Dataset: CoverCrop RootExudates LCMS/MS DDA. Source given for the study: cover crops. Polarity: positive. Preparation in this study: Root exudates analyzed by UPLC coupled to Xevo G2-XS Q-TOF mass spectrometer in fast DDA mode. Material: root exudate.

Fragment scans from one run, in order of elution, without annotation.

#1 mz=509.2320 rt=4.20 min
141.1036 (338), 157.0542 (285), 157.0627 (330), 174.1490 (557), 175.0661 (346), 183.0781 (292), 193.0562 (285), 195.0867 (254), 206.2598 (638), 230.1596 (999), 244.1146 (238), 265.0787 (246), 273.1029 (323), 292.9276 (392), 305.1055 (254), 327.9848 (315), 329.1527 (285), 372.6982 (354), 389.2998 (254), 394.1637 (354), 407.1432 (492), 407.1747 (246), 429.1362 (261), 430.1992 (346), 433.1554 (600), 468.0056 (315), 473.2654 (285), 491.3106 (384)

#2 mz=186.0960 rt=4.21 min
67.0236 (56), 101.0412 (53), 115.0513 (144), 119.0400 (45), 128.0506 (91), 130.0669 (74), 131.0854 (42), 132.0467 (43), 133.0556 (45), 141.0747 (65), 143.0742 (53), 143.0896 (56), 144.0786 (52), 156.0838 (105), 157.0819 (44), 157.0882 (47), 170.0665 (62), 170.0913 (42), 170.1018 (97), 171.1065 (999), 172.1037 (62), 172.1166 (52), 186.0957 (52)

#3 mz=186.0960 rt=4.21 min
79.0534 (52), 98.0122 (42), 100.9368 (45), 104.0281 (42), 104.9585 (96), 115.0586 (101), 117.0592 (96), 118.0639 (40), 121.0542 (45), 121.0718 (50), 128.0631 (71), 129.0777 (72), 130.0342 (57), 131.0690 (60), 141.0674 (64), 141.0747 (97), 143.0847 (64), 144.0935 (42), 145.0746 (40), 145.0843 (42), 149.0635 (54), 153.0744 (119), 156.0838 (72), 157.0640 (105), 170.0973 (114), 171.1073 (999), 172.1048 (134)

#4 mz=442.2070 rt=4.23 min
116.1066 (487), 154.1205 (721), 175.0161 (999), 192.1655 (404), 207.0688 (375), 207.0784 (413), 213.0671 (500), 215.0576 (625), 229.0463 (375), 235.7500 (442), 273.1246 (404), 279.0585 (384), 281.1241 (356), 299.1830 (452), 300.1579 (423), 306.1437 (471), 310.1401 (413), 343.1297 (778), 360.1589 (704), 360.1710 (595), 369.2094 (375), 382.2054 (577), 385.1670 (509), 399.2153 (432), 422.2413 (404), 424.2652 (721), 425.1895 (490), 425.2472 (528)

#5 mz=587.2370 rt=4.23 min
415.1939 (50), 455.0798 (54), 474.1444 (45), 535.6474 (45), 541.2198 (48), 541.2571 (999), 542.2609 (284), 545.1389 (43), 587.2441 (58)

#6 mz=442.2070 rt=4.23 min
99.0465 (450), 111.0500 (549), 112.1125 (670), 137.0592 (461), 156.1456 (681), 158.0729 (999), 159.0072 (428), 174.1530 (670), 176.1027 (582), 192.1619 (422), 192.1685 (545), 195.1050 (549), 207.1240 (615), 250.9951 (406), 264.1891 (428), 273.1205 (879), 277.1015 (516), 285.1644 (593), 333.1461 (442), 333.1572 (417), 343.1273 (703), 343.1514 (417), 355.1630 (417), 360.1458 (428), 360.1686 (823), 395.1979 (494), 406.1475 (516), 425.3827 (472)

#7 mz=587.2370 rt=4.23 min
89.0620 (84), 146.0632 (86), 155.0710 (88), 168.0779 (64), 188.0722 (72), 207.0701 (74), 272.0584 (110), 295.1561 (78), 297.0902 (98), 300.0394 (66), 309.1272 (60), 311.1132 (66), 311.1838 (78), 319.0802 (60), 321.1176 (88), 345.1213 (86), 372.9126 (74), 397.1135 (60), 419.1096 (72), 478.3348 (78), 508.3059 (76), 529.1155 (76), 541.2469 (999), 541.2614 (570), 541.2947 (175), 542.2636 (84), 569.2295 (128), 587.2294 (140)

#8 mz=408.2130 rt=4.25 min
105.0687 (412), 114.0997 (999), 123.0880 (508), 127.0802 (473), 149.0248 (946), 163.1207 (605), 191.0696 (500), 211.1502 (482), 215.0506 (541), 219.0780 (500), 220.9709 (438), 263.0711 (456), 265.2065 (421), 273.0972 (517), 275.1365 (710), 278.2078 (657), 291.0922 (648), 291.1906 (482), 292.0908 (552), 305.1022 (421), 318.2245 (456), 333.1487 (605), 336.2411 (570), 337.2079 (973), 351.1848 (526), 364.1795 (491), 367.1319 (473), 391.2112 (535)

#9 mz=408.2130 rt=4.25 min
112.1077 (319), 112.1171 (223), 122.0641 (231), 149.0238 (173), 166.0888 (204), 177.0963 (261), 184.0716 (204), 201.0358 (384), 207.0603 (223), 217.0518 (181), 235.0532 (188), 247.0462 (181), 247.1030 (234), 280.9972 (288), 281.1163 (181), 292.0916 (204), 292.0997 (340), 307.1579 (211), 308.1637 (269), 318.1200 (248), 319.1926 (287), 336.2263 (282), 350.0536 (457), 350.1744 (196), 390.2249 (265), 391.2022 (201), 391.2260 (286), 408.2166 (999)

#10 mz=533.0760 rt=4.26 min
204.9806 (828), 205.9838 (61), 232.9743 (85), 263.0234 (104), 309.0262 (130), 309.0408 (213), 310.0328 (59), 353.0008 (694), 353.9958 (79), 354.0072 (65), 371.0094 (100), 411.0396 (168), 429.0503 (999), 430.0545 (148), 430.0717 (42)

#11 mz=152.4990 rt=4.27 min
58.0686 (630), 59.0743 (391), 70.9896 (413), 77.0444 (521), 79.0551 (565), 80.0544 (434), 81.0720 (521), 91.0579 (999), 92.0277 (739), 93.0369 (673), 102.0412 (869), 113.0413 (434), 115.0534 (521), 118.0032 (608), 126.0501 (956), 126.9590 (434), 127.0405 (391), 135.0792 (652)

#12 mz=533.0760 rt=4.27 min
204.9800 (362), 204.9900 (179), 205.9880 (47), 263.0246 (94), 309.0282 (216), 352.9993 (521), 354.0032 (107), 357.0248 (67), 371.0120 (60), 411.0383 (196), 429.0474 (999), 430.0519 (201)

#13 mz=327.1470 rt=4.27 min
112.1160 (65), 160.9887 (106), 204.9816 (999), 225.1095 (64), 309.1731 (59), 327.1425 (42)

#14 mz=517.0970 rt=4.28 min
149.0185 (45), 189.0033 (56), 207.0652 (41), 247.0360 (68), 247.0465 (145), 248.0469 (44), 293.0517 (163), 294.0497 (46), 337.0212 (559), 338.0194 (122), 338.0300 (43), 355.0271 (100), 413.0708 (999), 414.0735 (308), 414.0923 (52), 430.0574 (42)

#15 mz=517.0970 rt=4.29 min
149.0232 (54), 207.0650 (43), 217.0031 (73), 247.0448 (143), 248.0535 (45), 293.0512 (142), 294.0536 (65), 337.0193 (661), 338.0220 (169), 355.0327 (69), 413.0724 (999), 414.0758 (257), 430.0555 (41)

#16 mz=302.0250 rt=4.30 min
67.0625 (72), 120.8993 (77), 121.0351 (99), 146.0558 (89), 148.9710 (253), 149.0219 (102), 149.0297 (200), 160.0403 (111), 170.1222 (72), 176.9648 (924), 189.0392 (115), 203.0832 (419), 203.0981 (146), 204.0659 (999), 204.9834 (239), 215.0077 (116), 217.9970 (100), 220.0772 (125), 220.0853 (296), 220.1011 (70), 220.1363 (276), 220.9506 (601), 220.9633 (176), 221.0821 (93), 221.0937 (160), 221.1730 (83), 285.1617 (602), 285.1786 (84)

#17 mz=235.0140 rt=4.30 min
91.0538 (134), 105.0739 (222), 108.0854 (299), 119.0916 (321), 120.0817 (163), 122.1016 (133), 132.0809 (195), 133.0626 (130), 135.0660 (160), 136.0715 (241), 136.0794 (158), 137.0838 (999), 145.0612 (154), 145.1095 (121), 147.0397 (118), 147.0826 (148), 148.0692 (136), 150.0819 (124), 151.0751 (153), 153.0983 (237), 162.0490 (396), 171.0860 (204), 172.1153 (181), 180.0854 (118), 190.0944 (152), 190.1281 (278), 191.0949 (166), 207.0899 (142)

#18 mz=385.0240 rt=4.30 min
81.0336 (137), 98.1012 (222), 123.0433 (199), 143.0345 (137), 149.0293 (222), 160.9815 (999), 160.9922 (325), 169.0847 (315), 194.0827 (173), 198.0574 (262), 204.9718 (124), 204.9803 (184), 207.0707 (172), 211.0037 (258), 230.0754 (126), 242.0703 (284), 243.0873 (199), 253.0315 (132), 269.0390 (841), 281.0428 (160), 281.1299 (204), 286.1325 (164), 288.0893 (201), 295.0595 (968), 304.1569 (142), 306.1964 (129), 338.1939 (170), 367.1566 (238)

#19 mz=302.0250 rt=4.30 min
79.0593 (89), 117.9937 (95), 146.0627 (150), 147.0658 (239), 148.9687 (335), 149.0228 (173), 160.0436 (171), 161.1188 (122), 174.1255 (126), 175.0871 (132), 176.9620 (601), 176.9705 (533), 189.0424 (173), 203.0480 (124), 203.0747 (193), 203.0843 (352), 204.0669 (999), 204.9858 (167), 219.0772 (381), 220.0788 (721), 220.0931 (116), 220.1353 (120), 220.1457 (96), 220.9523 (687), 221.0913 (186), 221.1372 (171), 226.0504 (99), 285.1576 (353)

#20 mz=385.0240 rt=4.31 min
98.0980 (257), 112.1128 (261), 114.0927 (241), 116.1084 (334), 132.9871 (253), 160.9758 (343), 160.9843 (780), 161.0529 (294), 161.9869 (281), 198.0477 (432), 204.9874 (625), 209.0942 (258), 210.9983 (488), 211.0080 (254), 217.0993 (277), 226.1498 (379), 242.0654 (762), 242.0730 (417), 247.9440 (285), 251.0346 (400), 269.0301 (772), 269.0466 (999), 269.1014 (306), 287.1262 (257), 295.0568 (358), 303.1011 (281), 325.1361 (379), 367.2001 (290)

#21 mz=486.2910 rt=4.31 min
114.0931 (390), 149.0363 (71), 209.1098 (81), 210.1533 (62), 215.0591 (76), 220.9712 (68), 227.1806 (94), 228.1591 (999), 229.1732 (66), 245.1907 (92), 249.1270 (66), 263.0170 (100), 322.2583 (62), 326.1440 (71), 341.2429 (896), 342.2607 (68), 345.1263 (61), 355.2222 (125), 358.2641 (72), 401.0951 (62), 429.1204 (73), 429.1369 (109), 442.0038 (105), 443.2051 (131), 445.2012 (66), 446.1653 (66), 468.3046 (82), 469.1038 (62)

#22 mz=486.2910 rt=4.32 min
100.1093 (79), 114.0921 (699), 149.0192 (87), 149.0258 (76), 167.0366 (89), 207.0616 (94), 210.1506 (336), 228.1601 (999), 229.1720 (327), 237.0398 (91), 242.1389 (110), 245.1850 (98), 245.1985 (80), 275.1174 (165), 299.0887 (79), 310.1992 (82), 337.2061 (94), 341.2448 (818), 344.0870 (84), 352.9978 (109), 355.2098 (81), 371.0926 (81), 386.9800 (168), 427.2649 (84), 450.2558 (79), 454.2195 (91), 468.3075 (335), 469.2060 (77)

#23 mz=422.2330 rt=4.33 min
95.0547 (252), 108.0459 (411), 112.1137 (269), 149.0238 (999), 153.0605 (151), 154.1199 (131), 156.0701 (165), 163.0755 (148), 167.0357 (579), 171.0446 (158), 174.1582 (196), 187.0592 (128), 195.1575 (128), 202.1243 (145), 207.0655 (614), 207.0752 (641), 208.1344 (151), 217.1820 (131), 244.1208 (158), 268.0711 (172), 276.1048 (170), 277.1105 (158), 313.2051 (215), 343.0704 (135), 347.1602 (158), 386.2321 (135), 404.2514 (192), 422.2333 (695)

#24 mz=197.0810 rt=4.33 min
68.9385 (72), 73.0133 (112), 82.9825 (55), 87.9385 (74), 88.0215 (143), 95.0485 (72), 95.0835 (69), 103.0535 (67), 111.0120 (76), 115.0317 (999), 115.0574 (95), 116.0530 (50), 116.9639 (57), 123.0427 (76), 124.0431 (105), 124.0529 (136), 124.0835 (57), 132.0521 (86), 135.0391 (52), 139.0176 (141), 141.0690 (86), 151.0749 (50), 154.0588 (67), 156.0961 (141), 168.0700 (91), 182.0968 (167), 183.0981 (60), 197.0797 (74)

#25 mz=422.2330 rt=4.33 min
84.0508 (208), 98.0694 (351), 121.1000 (198), 146.0686 (223), 149.0243 (999), 156.9804 (198), 164.0706 (282), 167.0282 (176), 167.0389 (580), 176.1105 (173), 184.1314 (183), 206.0762 (228), 207.0645 (333), 226.0690 (188), 230.0421 (384), 241.0565 (213), 268.1240 (282), 277.1802 (188), 294.1493 (415), 322.1389 (218), 324.1917 (218), 335.1524 (198), 340.1901 (257), 343.1498 (213), 361.1960 (198), 376.2299 (228), 377.1211 (381), 404.2360 (208)

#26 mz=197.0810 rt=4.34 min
67.9358 (81), 69.9005 (67), 75.0246 (73), 77.0379 (61), 81.0328 (126), 81.0655 (61), 83.0140 (98), 83.0485 (67), 83.0844 (59), 109.9946 (95), 111.0831 (67), 114.9521 (59), 115.0326 (999), 128.0391 (78), 141.0691 (129), 142.0802 (120), 144.0877 (64), 153.0749 (81), 153.9846 (129), 155.0623 (87), 156.0764 (81), 157.0841 (70), 166.0302 (64), 170.0899 (179), 170.1550 (61), 179.0602 (81), 179.0986 (70), 182.0993 (142)

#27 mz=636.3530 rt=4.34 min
143.1046 (407), 222.1712 (610), 245.1125 (327), 266.0935 (787), 291.1297 (398), 295.0775 (504), 330.0916 (345), 355.0226 (354), 355.0382 (309), 359.0590 (300), 360.0766 (310), 376.1884 (354), 385.1514 (345), 413.0736 (999), 452.2150 (292), 464.6549 (415), 475.2647 (584), 486.2086 (318), 488.1735 (310), 499.7721 (283), 518.1224 (336), 553.1556 (407), 557.1297 (354), 578.2441 (963), 596.4415 (504), 606.4020 (460), 620.2363 (292), 622.6198 (336)

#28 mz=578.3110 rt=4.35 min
103.0397 (999), 131.0694 (598), 131.0786 (366), 133.0891 (482), 196.1071 (348), 209.1394 (321), 223.0612 (366), 243.1221 (437), 248.0462 (607), 251.1518 (348), 255.0519 (410), 261.1154 (384), 286.2057 (392), 293.1160 (482), 295.1153 (687), 297.1274 (312), 304.1430 (321), 315.2034 (384), 371.0817 (517), 386.4199 (562), 389.0832 (348), 476.0238 (509), 516.5486 (509), 533.2332 (535), 535.3417 (482), 560.3369 (901), 561.2827 (339), 562.3203 (455)

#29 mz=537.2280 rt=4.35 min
149.0648 (377), 158.1251 (540), 174.1505 (408), 215.0500 (377), 226.1200 (428), 240.0928 (683), 240.1079 (408), 257.1494 (408), 258.9161 (459), 262.1226 (428), 263.1047 (387), 267.0324 (602), 300.9929 (459), 313.1113 (999), 347.1182 (724), 349.2078 (469), 363.1433 (398), 363.1833 (387), 379.1707 (469), 405.2108 (724), 411.1898 (520), 420.9530 (357), 430.2040 (469), 459.9349 (500), 483.2292 (377), 493.2838 (510), 519.2310 (530), 520.1782 (724)

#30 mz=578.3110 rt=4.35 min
89.0571 (291), 103.0371 (478), 133.0889 (999), 163.0973 (264), 177.1139 (591), 190.0207 (142), 191.0863 (165), 192.1635 (256), 249.1593 (168), 291.0894 (230), 291.1283 (142), 308.1732 (145), 310.2228 (142), 323.0567 (272), 347.0638 (149), 376.1672 (191), 388.1336 (310), 408.2229 (207), 419.1367 (191), 419.2010 (184), 435.1615 (214), 474.2813 (168), 504.2101 (356), 519.2470 (191), 535.2418 (149), 543.1743 (157), 560.3579 (199), 561.2908 (248)
